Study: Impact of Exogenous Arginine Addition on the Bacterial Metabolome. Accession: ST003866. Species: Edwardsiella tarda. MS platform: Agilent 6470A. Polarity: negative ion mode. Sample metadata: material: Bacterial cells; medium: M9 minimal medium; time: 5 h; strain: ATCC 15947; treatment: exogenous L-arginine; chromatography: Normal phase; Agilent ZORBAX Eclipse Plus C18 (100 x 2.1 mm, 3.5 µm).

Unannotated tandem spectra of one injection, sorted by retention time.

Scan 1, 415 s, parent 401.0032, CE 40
112.9846 23
196.8683 11
219.1335 52
228.9892 13
256.9844 11
264.9908 24
266.9873 19
284.9941 10
290.9868 30
292.9819 16
296.9961 11
300.9922 24
302.9858 12
312.9931 12
314.9893 20
316.9840 12
320.9950 22
330.9962 13
340.9807 100
352.9873 25
360.9886 70
380.9822 67

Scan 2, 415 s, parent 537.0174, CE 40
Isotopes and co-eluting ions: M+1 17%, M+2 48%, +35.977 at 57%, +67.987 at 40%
78.9576 31
92.9943 19
112.9844 36
152.9945 21
218.8346 37
218.8603 100
269.2119 21
271.2177 28
300.9908 27
302.9848 24
322.9939 23
350.9874 26
352.9818 85
372.9887 68
392.9951 72
412.9984 36
436.9882 35
456.9879 28
468.2632 55
476.9928 28
496.9956 27
516.9976 48

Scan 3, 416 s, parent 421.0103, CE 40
78.9578 94
92.9947 6
148.9559 15
152.9949 100
218.2360 44
228.9886 9
253.2171 68
264.9899 15
266.9877 10
276.9890 6
285.1257 11
292.9830 7
300.9919 8
312.9915 12
314.9868 12
320.9954 8
340.9885 20
352.9892 12
353.1148 16
360.9948 17
380.9772 27
400.9805 25

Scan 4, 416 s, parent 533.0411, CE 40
78.9579 34
196.0374 18
218.0365 32
218.0753 27
267.1994 20
268.1993 24
269.2124 88
288.9900 31
290.9863 19
302.9883 26
308.9956 23
340.9850 29
349.0075 19
368.9757 18
412.9879 18
432.9881 20
452.9858 33
465.2453 28
466.2571 100
472.9957 18
492.9989 33
513.0070 39

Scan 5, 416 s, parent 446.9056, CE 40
68.9951 5
78.9582 8
96.9591 8
118.9652 5
146.9599 46
174.9552 100
242.9430 43
250.9926 4
290.9874 12
298.9898 6
300.9874 4
310.9309 4
318.9834 4
322.9974 4
326.9908 5
338.9869 7
340.9850 14
346.9933 5
366.9932 6
386.9905 9
406.9842 14
426.9934 16

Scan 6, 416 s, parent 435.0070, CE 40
78.9576 5
110.9840 4
185.0210 4
267.1971 100
267.2325 15
268.2003 3
374.9854 4
394.9877 3
414.9823 4

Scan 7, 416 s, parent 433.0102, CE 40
218.8140 11
218.8395 57
240.9880 18
256.9840 14
268.9432 37
276.9894 22
278.9866 17
284.9727 100
288.9895 15
296.9927 12
302.9857 21
304.9831 11
306.9820 13
312.9885 14
314.9873 13
324.9896 13
326.9876 16
352.9801 53
364.9857 24
372.9876 47
392.9820 55
412.9917 51

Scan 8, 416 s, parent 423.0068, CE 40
78.9578 54
92.9941 5
96.9684 6
152.9949 100
171.0049 5
218.1249 36
240.9891 5
254.2209 6
255.2324 7
264.9884 5
266.9872 9
274.9919 5
278.9859 11
292.9820 4
298.9939 9
314.9847 16
316.9863 10
342.9832 13
362.9843 21
374.9918 5
382.9916 21
402.9810 28

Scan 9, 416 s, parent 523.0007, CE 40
68.9946 17
78.9581 19
85.9741 15
92.9947 14
112.9845 29
218.8802 100
218.9075 23
247.0023 14
288.9872 17
295.2646 18
326.9875 21
374.9885 18
376.9830 18
378.9846 47
394.9882 19
398.9893 27
418.9960 21
423.0040 20
442.9874 26
462.9869 30
483.0008 43
503.0050 42

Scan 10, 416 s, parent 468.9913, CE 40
78.9578 33
112.9843 16
196.0372 12
219.0245 42
253.2058 14
264.9893 16
269.2124 55
270.2158 60
271.2182 100
272.2207 10
302.9854 12
305.0010 10
314.9885 11
316.9836 12
340.9870 12
348.9914 10
368.9908 10
388.9812 31
408.9921 24
428.9902 29
448.9874 28
468.9943 60

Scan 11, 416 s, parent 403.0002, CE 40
100.9325 25
115.9194 80
130.9430 100
198.9307 22
216.9889 21
218.8614 65
218.8868 16
266.9861 36
267.2313 18
274.9945 13
276.9884 13
278.9853 17
292.9844 14
302.9863 19
314.9861 58
316.9842 30
322.9970 17
334.9961 13
342.9843 52
354.9843 13
362.9848 58
382.9841 72

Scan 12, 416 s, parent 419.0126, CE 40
216.9888 19
218.8460 21
218.8828 12
228.9882 12
240.9883 12
264.9885 16
266.9840 11
290.9869 28
294.9794 11
298.9940 11
302.9874 24
309.9849 13
314.9847 17
318.9822 22
328.9837 21
332.9791 10
338.9834 50
350.9878 15
352.9821 13
358.9908 37
378.9794 100
398.9851 71

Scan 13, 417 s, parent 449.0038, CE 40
62.9627 22
78.9575 46
92.9941 18
219.2619 89
240.9880 20
252.9897 23
264.9887 21
281.2482 23
290.9855 31
300.9857 19
302.9855 42
318.9776 18
320.9971 18
322.9952 23
328.9832 17
340.9834 43
348.9912 19
355.1700 18
368.9865 42
388.9832 82
408.9896 87
428.9833 100

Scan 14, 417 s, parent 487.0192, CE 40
218.8527 36
218.8783 100
252.9886 18
264.9927 18
266.9865 26
290.9865 35
302.9860 69
314.9864 26
322.9934 45
338.9877 56
340.9869 19
342.9962 39
350.9874 20
363.0038 31
376.9868 20
380.9813 17
386.9885 47
406.9881 48
418.9844 17
426.9789 70
446.9911 55
467.0005 61

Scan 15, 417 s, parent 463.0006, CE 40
78.9580 5
110.9842 3
218.8197 9
218.8469 5
267.1981 9
290.9868 4
295.2260 4
295.2640 100
362.9881 5
382.9945 4
402.9781 12
422.9851 8
442.9966 7
462.9956 15

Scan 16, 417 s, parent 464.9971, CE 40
78.9578 34
140.0107 10
155.1065 4
196.0373 14
214.0478 5
218.2010 20
251.2009 10
267.1971 100
267.2323 18
268.2002 19
268.2330 3
269.2126 59
288.9881 3
295.2640 6
296.2677 28
364.9875 6
376.9844 3
384.9875 4
404.9878 7
424.9953 7
444.9942 5

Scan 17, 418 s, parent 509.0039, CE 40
71.8961 18
78.9578 22
146.9601 60
152.9947 22
174.9550 63
202.9912 18
218.1719 34
218.2113 53
224.8345 19
269.2123 100
286.9727 22
304.9128 44
314.9869 35
352.9840 32
388.9889 23
408.9886 27
420.3022 20
428.9802 46
448.9953 50
468.9902 28
489.0012 52
509.0009 97

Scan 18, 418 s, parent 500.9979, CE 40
218.2184 17
240.9893 21
276.9889 33
278.9859 18
290.9865 34
296.9956 31
307.1096 21
314.9838 24
324.9924 17
337.0059 31
350.9867 19
352.9860 30
356.9757 22
364.9821 20
376.9823 27
400.9866 44
420.9929 43
440.9839 65
459.7635 18
460.9905 42
481.0022 33
500.9972 100

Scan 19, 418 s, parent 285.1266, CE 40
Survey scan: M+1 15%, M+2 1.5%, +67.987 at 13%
78.9581 100
285.1262 27

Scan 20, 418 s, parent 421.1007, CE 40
78.9579 100
148.9557 8
152.9948 57
205.1596 4
216.9436 3
218.2239 12
218.2508 6
253.2173 32
264.9911 4
284.9324 4
285.1264 20
292.9825 5
307.1075 5
314.9874 8
320.9957 7
340.9818 13
352.9854 9
353.1133 19
360.9909 6
375.0982 7
380.9788 12
400.9820 12

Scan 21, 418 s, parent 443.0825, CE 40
78.9578 100
102.9556 32
112.9844 9
170.9428 5
205.1591 85
220.9237 11
228.9888 5
238.9306 14
266.9857 5
290.9859 6
307.1077 95
314.9871 15
328.9828 5
342.9854 12
362.9886 15
374.9875 5
375.0965 40
376.9818 8
382.9917 17
402.9809 27
422.9922 26
443.0840 43

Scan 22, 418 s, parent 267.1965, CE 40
100.9317 8
115.9194 32
116.9942 7
119.0480 8
127.1109 4
130.9431 26
140.9942 2
145.0635 4
154.9915 2
178.9911 10
198.9305 2
198.9984 3
206.9856 8
216.9880 12
218.7542 14
218.9839 3
223.1124 45
223.1679 2
226.9924 11
238.9902 2
247.0005 10
267.1949 100

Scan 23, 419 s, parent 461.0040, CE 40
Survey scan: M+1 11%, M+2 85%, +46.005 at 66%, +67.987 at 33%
58.9349 10
82.9025 10
128.1615 10
217.9482 100
217.9746 24
227.2625 12
264.9872 10
288.3183 10
288.9914 14
314.9863 32
332.1341 11
340.9842 13
350.9884 16
352.9843 25
360.9950 15
377.9887 11
380.9818 31
400.9784 49
420.9951 39
440.9810 55

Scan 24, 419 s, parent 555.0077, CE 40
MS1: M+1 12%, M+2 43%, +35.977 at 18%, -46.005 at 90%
78.9578 17
100.0264 12
152.9946 21
218.8984 100
267.2325 57
268.2384 16
338.9863 18
340.9836 22
390.9813 57
410.9859 24
435.0021 18
447.8995 14
454.9840 24
474.9957 19
494.9897 30
514.9962 17
535.0017 31
555.0082 46

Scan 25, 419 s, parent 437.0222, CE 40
78.9577 9
110.9839 5
164.9267 4
169.1223 6
185.0215 5
251.2010 14
252.9885 4
267.1967 11
268.1997 25
268.2339 4
269.2119 100
269.2454 3
272.9967 4
288.9891 4
290.9857 4
326.9866 4
336.9905 4
343.1014 4
356.9886 5
376.9804 11
396.9885 10
416.9797 12

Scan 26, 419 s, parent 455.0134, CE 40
78.9579 30
112.9848 39
238.9940 17
258.9942 23
286.9950 21
287.2241 50
290.9875 53
310.9927 40
314.9892 19
326.9866 55
328.9850 20
330.9990 21
346.9925 19
354.9838 31
366.9846 21
374.9875 89
393.6986 15
394.9925 52
414.9890 89
434.9917 100

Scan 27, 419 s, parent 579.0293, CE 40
78.9578 83
102.9554 100
112.9843 25
152.9951 24
205.1592 52
217.8229 61
217.8637 47
224.8537 23
238.9319 42
276.9890 19
288.9897 20
306.9180 30
307.1082 92
326.9861 26
346.9914 21
374.9844 19
398.9875 19
443.0841 56
498.9886 23
511.0707 25
518.9883 22
538.9982 31

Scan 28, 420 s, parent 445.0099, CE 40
78.9578 13
86.9085 10
104.9530 10
218.0449 100
240.9280 12
240.9883 14
241.0757 10
267.2256 10
268.9839 10
288.9890 13
290.9846 18
300.9888 10
318.9814 12
324.9902 17
336.9868 12
347.1683 10
356.9735 10
364.9809 49
376.9857 12
384.9938 33
404.9848 51
424.9910 50

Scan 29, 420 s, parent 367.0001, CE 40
51.0071 11
53.0729 10
72.0290 10
178.9915 21
190.9934 15
219.0816 16
219.1071 84
240.9895 24
250.9907 14
258.9961 15
276.9888 18
278.9875 32
282.9842 11
286.9920 13
290.9841 12
298.9931 26
306.9834 48
316.9840 14
318.9804 22
326.9854 100
346.9896 80

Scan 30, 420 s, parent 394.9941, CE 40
78.9579 18
92.9944 11
102.9476 43
146.9374 44
190.9281 50
197.1539 17
219.7936 39
219.8199 14
227.2005 77
238.9926 13
240.9887 19
268.9847 25
278.9862 15
288.9899 12
306.9845 13
314.9849 62
326.9863 30
328.9838 28
334.9883 28
354.9870 47
374.9938 52
394.9882 100

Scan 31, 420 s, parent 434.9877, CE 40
78.9578 5
110.9840 4
167.0106 4
185.0212 4
267.1969 100
267.2321 11
434.9915 5

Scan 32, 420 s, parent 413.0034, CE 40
78.9576 22
217.9776 89
218.0037 15
226.9933 11
228.9884 15
240.9883 16
256.9820 14
264.9904 20
276.9891 23
278.9872 20
284.9958 11
302.9867 19
306.9810 22
312.9931 17
324.9891 11
326.9863 21
332.9946 24
344.9771 12
352.9819 100
364.9877 15
372.9884 89
392.9877 69

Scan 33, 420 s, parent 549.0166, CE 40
78.9578 56
102.9977 49
166.9924 50
240.9882 59
266.9857 54
290.9857 48
296.9977 73
314.9866 97
340.9814 68
352.9834 71
364.9829 66
384.9887 57
404.3072 51
404.9978 75
425.0013 63
428.9802 63
448.0953 49
448.9937 78
464.5389 54
468.9850 100
488.9937 62
529.0127 62

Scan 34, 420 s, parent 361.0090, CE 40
92.9936 11
116.9946 12
157.0109 19
212.2056 11
216.9892 19
221.1542 11
224.8490 16
233.0248 11
252.9904 33
266.9867 21
272.9950 26
280.9845 34
290.9876 26
292.9839 16
300.9868 66
312.9894 13
320.9969 61
340.9788 100

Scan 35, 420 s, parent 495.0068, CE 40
78.9576 20
112.9843 45
152.9942 25
222.9607 15
267.1965 100
267.2296 25
269.2111 16
290.9473 38
290.9815 16
302.9876 15
345.9891 16
346.9391 35
346.9901 15
354.9841 16
364.9859 18
368.9810 15
374.9882 29
394.9963 21
414.9867 48
434.9915 53
454.9944 44
475.0042 41

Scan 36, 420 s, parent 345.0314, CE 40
78.9581 44
135.0604 16
173.8895 20
176.1036 16
228.9885 35
264.9897 84
266.9867 31
276.9912 34
278.9855 62
284.9944 60
285.1232 16
299.0299 17
304.9919 65
307.1577 15
315.8083 18
316.9914 14
324.0614 21
324.9902 100

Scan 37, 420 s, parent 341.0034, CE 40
92.9943 18
96.9592 41
183.0110 67
204.9887 16
216.9894 45
217.8074 100
217.8344 52
236.9957 26
252.9893 64
254.9865 38
257.0020 14
280.9832 28
290.9872 44
300.9891 89
310.7257 12
321.0000 59

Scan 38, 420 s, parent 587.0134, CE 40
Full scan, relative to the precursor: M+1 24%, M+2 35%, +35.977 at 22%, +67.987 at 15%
69.9224 19
71.0282 19
78.9574 26
121.1189 22
127.8352 17
218.7855 100
218.8125 85
224.8296 28
279.1998 25
324.9876 21
326.9867 31
332.9974 21
402.9827 78
404.8875 23
422.9861 45
442.9926 62
546.9929 27
567.0208 24
587.0156 64

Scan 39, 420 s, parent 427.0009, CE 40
92.9947 23
112.9846 77
129.1501 23
154.9722 39
222.9610 48
252.9914 27
290.9504 42
290.9872 92
302.9899 34
318.9808 30
322.9913 36
326.9890 87
337.9755 22
338.9862 43
340.9841 64
346.9918 98
358.9923 37
366.9926 80
378.9819 25
384.1067 23
386.9867 100
406.9856 91

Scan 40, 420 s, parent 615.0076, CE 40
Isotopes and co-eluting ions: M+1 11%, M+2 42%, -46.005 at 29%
178.1043 37
206.8970 54
274.8840 42
320.9905 42
350.9871 68
364.9856 72
370.9906 68
390.9995 100
411.0013 47
451.0169 50
470.9877 73

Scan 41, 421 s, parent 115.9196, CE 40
99.9246 37
100.9245 1
115.9197 100

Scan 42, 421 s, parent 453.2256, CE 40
78.9577 6
110.9840 5
112.9844 100
180.9722 17
248.9602 35
267.1966 24
316.9477 4
324.9931 3
364.9846 4
392.9749 6
412.9891 4
432.9904 6
453.2251 3

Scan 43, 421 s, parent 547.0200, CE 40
65.9859 22
78.9577 51
116.9950 26
206.8973 100
283.0019 33
300.8650 27
342.9799 38
352.9832 29
362.9853 44
386.9908 28
398.9903 35
466.9905 54
486.9988 33
507.0021 58
527.0002 36

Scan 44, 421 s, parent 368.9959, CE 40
78.9577 45
146.9598 14
164.9267 65
174.9552 13
178.9914 15
204.9888 16
214.9913 13
216.9886 19
232.9155 16
252.9885 18
264.9898 19
272.9963 15
280.9853 16
288.9903 29
300.9907 22
301.1195 15
302.9855 19
308.9940 30
328.9804 100
337.1344 17
340.9818 22
348.9881 77

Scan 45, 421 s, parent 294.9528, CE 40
68.9944 7
92.9948 6
102.9874 10
114.9872 27
122.8713 6
130.9823 65
158.9773 100
164.9266 10
178.9922 10
206.9870 10
214.9930 6
216.9884 7
219.7556 30
226.9676 11
226.9925 14
228.9886 20
230.9843 6
234.9997 10
254.9823 30
255.0118 8
266.9852 31
274.9903 29

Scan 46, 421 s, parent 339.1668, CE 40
96.9588 86
102.9474 6
171.1379 27
174.8785 9
183.0117 11
204.9917 4
218.8689 9
219.7429 9
224.8531 6
237.1485 5
250.9935 5
252.9888 4
259.0015 5
268.9833 6
271.0004 4
278.9834 24
288.9886 4
290.9844 17
298.9939 15
318.9852 21
321.2076 11
339.1652 100

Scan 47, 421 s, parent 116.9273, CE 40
99.9246 18
100.9247 3
116.9276 100

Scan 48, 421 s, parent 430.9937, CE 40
78.9575 26
92.9942 15
158.9778 39
216.9876 16
218.8475 100
226.9658 29
228.9885 15
264.9886 23
266.9862 28
278.9851 23
286.9929 15
302.9859 22
310.9954 17
314.9849 26
330.9825 20
340.9841 22
342.9793 19
350.9844 59
360.9902 19
370.9944 48
390.9794 80
410.9829 67

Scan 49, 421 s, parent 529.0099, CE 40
100.0534 10
116.9939 9
147.8347 10
218.2673 100
267.2317 12
352.9825 14
362.9926 12
388.9877 14
400.9878 14
402.9774 13
428.9925 16
448.9921 14
469.0026 13
488.9933 12
508.9958 30

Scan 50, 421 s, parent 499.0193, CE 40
78.9578 52
152.9955 71
158.9784 98
217.9490 49
226.9650 60
264.9895 58
270.2159 65
290.9863 78
302.9828 44
314.9865 86
334.9914 85
338.0739 40
340.9865 55
348.9932 53
352.9867 64
355.0048 50
373.0013 40
398.9913 58
418.9887 87
438.9872 100
459.0013 76
478.9948 82

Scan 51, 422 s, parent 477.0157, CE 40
74.0229 35
107.9551 27
215.1513 32
240.9886 30
251.1955 33
264.9919 34
288.9882 38
290.9879 36
326.9887 43
330.9788 38
342.9795 36
350.9895 40
352.9902 30
356.9970 41
376.9875 79
388.9878 38
390.9876 29
396.9907 95
416.9887 100
436.9938 56
456.9999 63

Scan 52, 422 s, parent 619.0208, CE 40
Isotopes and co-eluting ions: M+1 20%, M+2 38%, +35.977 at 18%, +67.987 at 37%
78.9579 78
92.1076 29
143.1180 35
414.9813 100
434.9861 53
454.9898 45
496.1537 34
619.0198 59

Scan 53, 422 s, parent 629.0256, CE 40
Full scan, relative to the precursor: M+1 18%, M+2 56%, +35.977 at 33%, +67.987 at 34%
64.0501 10
76.0651 9
108.0532 10
113.0444 9
168.8794 10
212.1827 9
218.1855 100
376.9763 10
387.3907 11

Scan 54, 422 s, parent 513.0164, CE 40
78.9577 70
104.9527 36
152.9945 81
183.1016 26
218.0857 81
218.1132 100
240.9286 20
253.2171 37
264.9892 33
267.2004 18
267.2336 75
268.2372 22
286.9731 21
326.9881 22
346.9391 28
411.1428 21
412.9905 27
432.9954 28
452.9850 64
472.9956 52
493.0021 48
494.9810 41

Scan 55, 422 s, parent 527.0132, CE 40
64.9274 25
152.9950 34
218.0889 87
218.1283 37
224.8594 38
267.2336 30
290.9839 28
295.2650 31
314.9842 39
318.9844 26
342.9808 29
350.9921 35
362.9881 32
398.9906 43
400.9838 33
406.9906 38
426.9889 73
446.9940 48
466.9903 40
486.9930 34
506.9979 72
527.0076 100

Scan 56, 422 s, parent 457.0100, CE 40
50.9707 16
52.0136 15
62.9817 17
116.9704 18
121.8418 14
220.9048 41
220.9307 49
288.9905 18
294.9110 18
300.9874 24
302.9867 29
316.7375 15
326.9868 30
336.9920 36
356.9886 30
376.9824 77
396.9905 74
416.9764 100
436.9856 91

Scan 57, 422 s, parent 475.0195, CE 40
78.9578 16
154.9914 11
155.8653 10
218.9831 100
221.0942 11
278.9823 14
288.9890 13
290.9867 13
302.9873 22
324.9949 11
326.9869 26
338.9859 16
354.9903 16
368.9817 15
374.9893 32
385.1172 14
394.9906 21
395.7641 13
414.9820 69
434.9895 38
454.9882 40

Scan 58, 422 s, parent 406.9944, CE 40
67.9154 12
78.9578 32
96.9584 15
152.9949 60
174.8766 12
216.9914 12
240.9901 11
250.9933 17
258.9992 15
280.9835 14
288.7511 12
290.9872 42
316.9843 18
318.9806 21
326.9883 47
338.9868 31
340.9820 19
346.9912 40
358.9949 15
366.9789 88
386.9829 64
406.9928 100

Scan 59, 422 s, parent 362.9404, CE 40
114.9876 22
122.0931 7
125.0030 7
130.9821 42
158.9775 100
178.9940 9
190.9922 10
214.9916 12
218.9577 70
218.9840 19
226.9658 46
226.9896 10
228.9881 19
256.9838 14
282.9981 10
302.9835 74
314.9865 14
322.9922 71
342.9888 38

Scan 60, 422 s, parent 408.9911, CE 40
78.9578 9
135.9033 9
152.9944 15
218.9221 9
218.9605 29
219.0035 11
224.8390 10
252.9907 17
288.9917 10
290.9861 14
300.9904 16
302.9872 25
318.9789 9
320.9958 14
328.9840 15
340.9842 27
341.1783 12
342.9824 11
348.9944 23
368.9750 47
388.9811 47
408.9857 100

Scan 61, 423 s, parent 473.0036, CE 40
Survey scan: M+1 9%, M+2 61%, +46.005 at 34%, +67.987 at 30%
140.0338 13
146.9855 11
191.1148 11
200.8796 25
268.8656 14
276.9914 15
287.0548 12
314.9859 14
326.9868 17
328.9835 29
332.9971 13
342.9804 14
344.9999 13
348.9926 22
352.9852 13
364.9835 35
372.9888 20
392.9819 43
412.9893 41
432.9899 43
452.9856 60
472.9976 100

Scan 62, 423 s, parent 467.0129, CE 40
78.9577 18
140.0106 6
157.0856 5
196.0376 11
214.0487 4
251.2021 10
269.2121 100
270.2151 29
278.9849 5
290.9889 4
302.9858 5
338.9853 5
340.9832 4
366.9819 4
386.9899 5
406.9878 7
426.9809 10
446.9919 7

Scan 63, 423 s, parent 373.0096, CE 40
68.9949 14
146.9600 25
161.0441 11
174.9556 44
216.9911 14
226.9923 15
228.9894 44
248.9964 21
261.1288 26
264.9906 33
266.9873 37
269.0030 13
271.7348 11
284.9942 11
292.9851 16
302.9857 21
304.9146 33
304.9840 30
306.9851 13
312.9914 42
332.9854 59
352.9816 100
